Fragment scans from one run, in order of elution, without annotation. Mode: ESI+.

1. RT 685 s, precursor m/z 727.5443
above 50% of base peak | 509.3822,557.3492,725.5366
15-50% | 239.1602,453.3201,510.3852,558.3534,559.3476,727.5445
4-15% | 184.1108,289.1770,344.2275,345.2325,385.2412,399.2736,511.3999,686.4452,723.5792

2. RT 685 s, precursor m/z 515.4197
above 50% of base peak | 513.3863
15-50% | 193.1173,235.0915,237.1068
4-15% | 194.1208,236.0946,238.1097
below 4% | 512.3979

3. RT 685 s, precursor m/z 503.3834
above 50% of base peak | 441.3663
15-50% | 442.3681,501.3840
4-15% | 134.0935,155.0034,164.9253,195.9828,223.0728,225.1077,283.3087,322.1927,442.2068,443.3660,459.3654,462.3850,465.4485,501.3355,501.4804

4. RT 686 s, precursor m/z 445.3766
above 50% of base peak | 405.3098
15-50% | 406.3141,423.3227,427.3769,443.3447
4-15% | 141.1560,167.1385,174.0110,194.8282,221.0944,249.2567,271.2360,317.1042,321.2276,366.4319,423.3686,424.2577,424.3241

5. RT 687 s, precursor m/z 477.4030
above 50% of base peak | 475.3710
15-50% | 101.0054,111.0803,159.9692,161.1318,168.0977,179.0997,189.1672,197.1192,213.1305,256.2982,292.3556,352.7450,379.1875,422.1057,474.2770,474.3420,475.3318

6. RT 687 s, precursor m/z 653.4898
above 50% of base peak | 651.4566
15-50% | 207.1051,226.9463,247.1293,277.2107,315.1948,335.2178,341.2405,342.2533,357.2433,373.2328,375.2507,526.4000,543.3994,566.3853,567.3925,650.4338,651.3730

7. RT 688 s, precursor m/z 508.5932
above 50% of base peak | 226.9496,235.0931,256.2627,270.3194,343.2096,469.3249,505.3851,505.4305,506.5630
15-50% | 263.0664,352.3576,383.2965,443.1649,451.7746,462.4338,506.4096,506.4539,506.5449

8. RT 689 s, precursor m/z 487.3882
above 50% of base peak | 485.3590
15-50% | 103.0584,111.1210,149.0950,187.8480,205.1604,221.0813,343.2970,363.2867,364.3194,484.3443
4-15% | 203.1111,219.1294,232.1330,315.2203,321.2368,419.3352,430.3746

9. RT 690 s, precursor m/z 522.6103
above 50% of base peak | 519.3996,520.4010
15-50% | 249.1466,270.3111,520.5757
4-15% | 191.1793,271.3197,284.2944,297.1779,320.1450,320.8612,343.2041,361.2653,366.1253,488.0999,497.5152,519.3369,520.5006

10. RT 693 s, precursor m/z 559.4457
above 50% of base peak | 279.1914,557.4186
15-50% | 86.0980,172.0743,183.1013,188.8718,198.1299,242.1790,280.1986,301.2065,329.2077,330.2087,331.2209,332.2313,459.3347,461.4272,530.0054,556.4006

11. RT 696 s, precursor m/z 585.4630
above 50% of base peak | 357.2402
15-50% | 279.1915,358.2443,583.4293
4-15% | 280.1953,345.2354,570.4495,582.4156,582.6164
below 4% | 237.1494,268.0773,286.3047,315.1924,322.2448,373.2469,499.4041,500.4152,521.2798

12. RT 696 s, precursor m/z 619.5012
above 50% of base peak | 201.0863,202.0914,279.1895,321.2390,459.3303,616.4567,617.4679
15-50% | 164.1420,250.1484,280.1888,330.1770,363.2891,382.2513,450.2750,451.2852,460.3296,465.2324,615.4627

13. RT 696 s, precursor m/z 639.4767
above 50% of base peak | 637.4814
15-50% | 319.2199
4-15% | 207.0957,258.1811,284.0413,317.2094,320.2221,329.3108,350.3576,354.2015,359.2490,379.8322,383.2511,390.3264,427.2112,470.3593,560.4410,636.4587

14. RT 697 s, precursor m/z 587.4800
above 50% of base peak | 279.1923,585.4467
15-50% | 357.2388,358.2387,555.4361
4-15% | 237.1382,280.1938,340.2309,357.2777,359.2534,471.3776,500.4190,517.4170,521.2748,541.4203,556.4401,569.4562,584.4332

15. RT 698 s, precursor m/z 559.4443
above 50% of base peak | 557.4143
15-50% | 263.1237,279.1900,280.1940,431.3069
4-15% | 130.9437,198.1303,248.1727,250.1447,256.1773,287.1755,299.2394,329.2074,331.2202,502.4323,556.2239,556.4227,557.2994

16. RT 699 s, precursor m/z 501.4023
above 50% of base peak | 226.9490,499.4141
15-50% | 108.1238,158.9591,182.1252,192.1465,200.1208,230.1506,274.1890,276.1913,321.2377,321.2627,353.1681,437.3467,441.3586,461.2994,495.5240,499.3661

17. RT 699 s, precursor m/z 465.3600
above 50% of base peak | 236.0891,447.3357,463.3718
15-50% | 158.9623,169.0722,195.0599,201.9777,232.7638,233.1161,240.1270,250.1135,291.1085,334.8379,381.8788,448.3508,449.3346,462.2832,462.4050

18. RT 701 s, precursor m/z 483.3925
above 50% of base peak | 205.0821,480.5128,481.5162
15-50% | 256.2602
4-15% | 111.0556,150.8354,172.1110,203.0744,206.0860,228.2353,243.2869,257.2701,279.1946,362.3387,390.3664,408.3969,409.4136,446.3300

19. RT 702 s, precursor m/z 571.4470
above 50% of base peak | 569.4183
15-50% | 172.1245,177.1587,178.1296,201.0921,250.1456,254.0769,255.1885,279.1884,280.1964,317.2096,342.2448,344.2234,345.2342,505.3293,511.7295,554.2283,568.4279

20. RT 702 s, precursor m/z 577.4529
above 50% of base peak | 575.4164
15-50% | 161.1426,167.1398,222.1214,233.1897,247.1610,254.2863,277.1804,279.1917,282.2166,282.3144,295.2772,345.2438,455.3184,461.9977,463.3976,559.4321,574.3939

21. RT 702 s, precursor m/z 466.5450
above 50% of base peak | 242.2798,463.3743,464.3811,464.5123
15-50% | 124.1209,141.0105,142.1188,151.1093,162.1371,180.1354,189.1160,213.1160,236.0940,275.2685,279.2054,295.1917,422.3429,429.3062

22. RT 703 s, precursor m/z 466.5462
above 50% of base peak | 90.9819,162.0711,171.0032,185.0887,195.1572,226.9462,229.1102,242.2815,243.2832,263.1499,285.1727,292.2745,295.1910,312.3112,354.1638,421.1488,463.3801,464.3788

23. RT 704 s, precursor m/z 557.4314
above 50% of base peak | 554.4318,555.4305
15-50% | 141.0596,143.0832,162.1035,203.1758,207.0667,211.1189,279.1893,281.0298,288.2075,305.1663,305.2636,357.2263,375.3065,384.2740,554.5906,555.8345

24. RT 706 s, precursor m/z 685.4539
above 50% of base peak | 249.1516,683.4695
15-50% | 123.1161,150.9696,278.1684,281.2708,303.1918,305.1742,309.2834,315.9059,359.2538,373.2302,407.2573,409.2680,560.2177,601.4437,621.4251,664.4868

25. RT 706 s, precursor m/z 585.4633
above 50% of base peak | 279.1924,357.2368,583.4341
15-50% | 107.0848,132.0853,245.2244,249.1547,299.2367,328.1670,341.2417,355.2190,358.2408,383.1871,398.2384,418.3044,490.3809,521.2819,581.6313

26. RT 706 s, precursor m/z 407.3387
above 50% of base peak | 130.0028,212.1646,213.1601,220.1085,225.1988,239.1321,268.1816,270.1833,319.7380,335.2098,344.3116,361.2461,366.9641,405.1707,405.2434,405.3140
15-50% | 404.3435

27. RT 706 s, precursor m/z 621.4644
above 50% of base peak | 279.1913
15-50% | 280.1938,365.2447,618.4754,619.4861
4-15% | 131.0853,149.0912,181.1142,207.0993,236.1407,281.1951,321.2380,361.2657,363.2807,366.2447,585.4446,617.4697,619.3550

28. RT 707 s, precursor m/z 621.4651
above 50% of base peak | 279.1916
15-50% | 365.2444
4-15% | 280.1948,366.2497,618.4667,619.4789
below 4% | 149.0890,187.1496,253.1376,281.1988,291.1912,321.2371,363.2895,439.3169,447.3948,459.3325,465.2288,498.2827

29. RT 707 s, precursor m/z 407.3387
above 50% of base peak | 109.0694,109.1005,121.0705,140.0991,152.0692,226.9427,251.1150,256.8019,261.1418,287.1653,294.1449,322.2617,330.1556,339.0533,359.2716,377.1207,402.4664,405.1701

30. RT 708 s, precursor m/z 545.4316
above 50% of base peak | 279.1899
15-50% | 82.8982,92.0842,203.1056,204.1081,221.1148,223.1687,231.0055,249.1412,280.1954,289.1699,317.2447,318.2506,478.0206,503.3594,507.2841,526.4141,543.3942

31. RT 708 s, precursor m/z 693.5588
above 50% of base peak | 217.1186,285.1819,691.4678
15-50% | 218.1295,245.1458,279.1942,294.9476,316.2695,355.1864,359.2490,583.1442,653.4605,689.4832,690.4736,690.7744,691.3797,691.4869,691.7847

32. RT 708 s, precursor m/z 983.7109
above 50% of base peak | 321.2385,685.4312
15-50% | 322.2441,686.4348
4-15% | 315.2297,323.2536,687.4380,825.5483
below 4% | 226.9427,279.1943,294.8690,703.4415,790.5096,917.5566,979.7100,980.6400,981.6162,981.7955

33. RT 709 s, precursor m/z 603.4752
above 50% of base peak | 373.2341,601.4424
15-50% | 331.1896,333.1959,561.4131
4-15% | 163.1385,280.1920,321.2398,355.2252,364.1347,374.2320,375.2422,376.2528,433.2604,433.3291,471.9553,562.4156,600.4967

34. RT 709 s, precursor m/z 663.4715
above 50% of base peak | 495.2624,607.3859
15-50% | 158.9604,251.0355,317.2039,337.2253,383.1392,439.1984,496.2613,551.3230,608.3873,660.4844,661.4631
4-15% | 163.0368,253.2002,280.1990,440.1992,620.1065

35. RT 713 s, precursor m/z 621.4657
above 50% of base peak | 279.1927
15-50% | 280.1959,365.2438
4-15% | 321.2392,366.2468,618.4756,619.4216,619.4838
below 4% | 117.0683,281.2006,293.2214,355.2361,367.2506,465.2314,618.2626,618.5245,619.2905,619.5946

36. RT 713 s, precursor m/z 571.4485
above 50% of base peak | 279.1921
15-50% | 280.1955,315.2284
4-15% | 143.0811,163.1140,179.0922,185.1272,201.0870,249.1454,261.1489,264.1552,289.1714,316.2258,341.2443,345.2304,401.9247,503.4145,569.4150

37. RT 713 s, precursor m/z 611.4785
above 50% of base peak | 609.4503
15-50% | 105.0704,125.1317,161.9620,204.1391,254.2796,279.1928,314.2243,317.2144,333.2449,340.2060,358.2369,463.3883,545.4306,547.4064,573.1765,608.6673,609.5801

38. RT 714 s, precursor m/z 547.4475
above 50% of base peak | 545.4156
4-15% | 279.1903,289.1765,303.2682,469.3199,505.3954,544.3743
below 4% | 158.9644,205.1528,229.1586,269.2747,270.2718,295.1708,332.7148,341.1723,345.2763,408.9300,544.4280

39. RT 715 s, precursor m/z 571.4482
above 50% of base peak | 279.1918
15-50% | 226.9509,249.1548,275.1658,280.1939,568.4432,569.4344
4-15% | 138.1417,169.0983,170.1118,211.1512,263.1613,275.2418,277.1702,317.2010,329.1970,455.4156,531.4098

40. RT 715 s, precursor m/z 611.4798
above 50% of base peak | 609.4405
15-50% | 165.1258,275.2154,283.3087,296.2387,331.2195,333.2322,357.2451,361.2430,383.2599,399.2798,403.7065,598.2559,607.0016,608.4172,608.6649,609.6265,609.6805

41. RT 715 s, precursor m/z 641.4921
above 50% of base peak | 385.2710,473.2057,639.4152,639.4967
15-50% | 195.1130,223.0416,235.1783,263.1245,268.0188,279.1862,329.2043,352.2417,357.2310,439.2122,497.2799,577.4774,638.4070,638.4947

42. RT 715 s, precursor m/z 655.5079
above 50% of base peak | 653.4728
15-50% | 279.1907,373.1860,373.2338,585.4364
4-15% | 179.1456,236.1285,236.2019,286.1991,299.2093,303.1330,355.2135,374.2325,419.8610,539.4341,587.4703,588.5364,609.4849

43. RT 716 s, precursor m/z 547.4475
above 50% of base peak | 545.4212
15-50% | 279.1948
4-15% | 270.2109,321.2393,545.2519,545.5909
below 4% | 173.1032,194.2031,249.1748,272.1677,277.1964,280.1985,448.4154,507.3420,509.1099,544.4203,544.5875,545.2147

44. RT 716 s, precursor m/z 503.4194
above 50% of base peak | 279.1898,501.3882
15-50% | 121.1055,151.1098,220.0300,228.2297,231.1163,234.1428,237.2013,276.2445,332.2265,353.0619,385.3506,417.3343,440.1535,500.5305,501.3413,501.5321

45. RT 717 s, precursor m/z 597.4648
above 50% of base peak | 279.1939
15-50% | 280.1965,289.1782,341.2474
4-15% | 290.1797,595.4373
below 4% | 201.0877,342.2526,343.2484,360.2615,361.2624,386.2412,467.2775

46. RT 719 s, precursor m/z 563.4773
above 50% of base peak | 560.4189,561.4421
15-50% | 226.9472,289.1721,335.2527,362.9250,430.9157,501.4175
4-15% | 105.0750,134.0987,149.1286,171.1279,191.1792,198.1322,293.2073,313.2331,394.2718,489.2876

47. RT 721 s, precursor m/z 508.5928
above 50% of base peak | 105.0719,122.0556,161.0557,164.1495,175.0631,186.1460,192.9523,230.1709,231.1026,254.2795,256.2670,441.3334,450.3434,453.7786,467.3421,469.4081,506.3557,506.5558

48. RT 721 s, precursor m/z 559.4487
above 50% of base peak | 557.4126
15-50% | 137.0927,263.1207,279.1850,287.1648,330.8425,431.2643,460.8448,501.4189,556.4459
4-15% | 105.0699,194.1318,226.9511,253.1372,303.1349,335.2467,476.3503,544.5032

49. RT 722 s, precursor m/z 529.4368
above 50% of base peak | 226.9491,526.5496,527.4076
15-50% | 122.1037,158.1012,158.9622,167.1024,195.1728,251.1173,291.1511,298.1856,312.3205,341.3531,369.2682,456.2751,526.5964,527.2894,527.5582

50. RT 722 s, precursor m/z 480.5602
above 50% of base peak | 256.2600,478.4035
15-50% | 156.0956,170.0977,175.0364,179.1790,180.0939,186.0859,187.1544,188.0649,201.2165,230.2460,267.1086,277.2213,359.2100,437.3402,477.3961,478.1843

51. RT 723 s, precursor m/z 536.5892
above 50% of base peak | 533.4142,534.4162
15-50% | 105.0656,121.1029,135.1164,158.1037,218.9717,230.1101,256.2602,279.1860,284.2924,315.1862,321.2376,333.1447,461.3269,515.4510,521.5239,534.5627

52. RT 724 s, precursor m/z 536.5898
above 50% of base peak | 533.4109,534.4217
15-50% | 185.1451,284.2892,353.6791,434.4442,492.5401
4-15% | 121.0986,226.2560,230.1254,343.3168,367.1488,368.1258,374.0724,402.1859,518.5786,530.0355,534.5394

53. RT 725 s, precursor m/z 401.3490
above 50% of base peak | 322.2425,399.1464,399.3185
15-50% | 75.0318,105.0658,118.0777,147.0742,150.0800,263.1617,292.2291,319.3024,321.2411,341.1558,383.3683,385.2880,398.3413,399.2045,399.2458

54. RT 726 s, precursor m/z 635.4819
above 50% of base peak | 158.9600,226.9503,357.2388,362.9193,430.9147,633.4144,633.5063
15-50% | 135.1151,161.1313,289.1720,315.1956,317.2021,319.2187,358.2441,431.9110,465.2361,632.4280,632.5864

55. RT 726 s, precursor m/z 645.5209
above 50% of base peak | 279.1917,391.2553,417.2937,643.4777
15-50% | 149.0925,175.1050,207.0954,235.1255,247.1258,275.2103,298.2210,373.2259,418.2982,421.1929,536.5666,574.4835,642.4281,642.4952

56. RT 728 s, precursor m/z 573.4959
above 50% of base peak | 571.4274
15-50% | 279.1897,570.4487
4-15% | 139.0757,191.1426,196.1974,198.1621,264.1675,277.1386,277.1800,315.2270,346.2435,357.2512,389.3062,508.4575,513.4152,570.4139,570.4990

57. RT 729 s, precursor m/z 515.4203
above 50% of base peak | 237.1079
15-50% | 219.0963,238.1099
4-15% | 193.1185,226.9464,239.1149,513.3887,513.4391
below 4% | 100.0793,166.8174,194.1199,203.0981,343.2547,379.0321,392.3171,492.0420,495.4576,512.4167

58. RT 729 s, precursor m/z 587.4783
above 50% of base peak | 585.4459
15-50% | 226.9515,357.2370,359.2480,584.4348
4-15% | 162.1311,265.1755,278.0843,279.1896,288.0358,291.1533,319.1534,321.2368,336.3573,341.2406,485.4025,544.3997,582.1523

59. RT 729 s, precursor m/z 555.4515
above 50% of base peak | 105.0638,161.1302,263.1233,275.1958,278.1723,279.1707,329.2265,351.3591,390.7891,468.3998,472.3712,489.3728,498.1223,510.4398,515.4026,552.6027,553.4259,553.8739

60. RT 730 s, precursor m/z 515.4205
above 50% of base peak | 237.1082
15-50% | 219.0974,238.1110
4-15% | 193.1180,220.1008,226.9492,239.1163,513.4009
below 4% | 105.0680,175.1160,243.9455,294.1994,325.1119,343.2588,497.4121,509.2502,512.4313,512.5152

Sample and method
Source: Cyanobacteria
Instrument: maXis
Study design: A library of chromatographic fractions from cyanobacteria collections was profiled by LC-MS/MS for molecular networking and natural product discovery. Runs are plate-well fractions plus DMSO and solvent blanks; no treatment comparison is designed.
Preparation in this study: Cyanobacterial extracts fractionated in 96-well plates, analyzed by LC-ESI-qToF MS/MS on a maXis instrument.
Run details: method: LC-ESI-qToF MS/MS, maXis
Title: Cyanobacteria
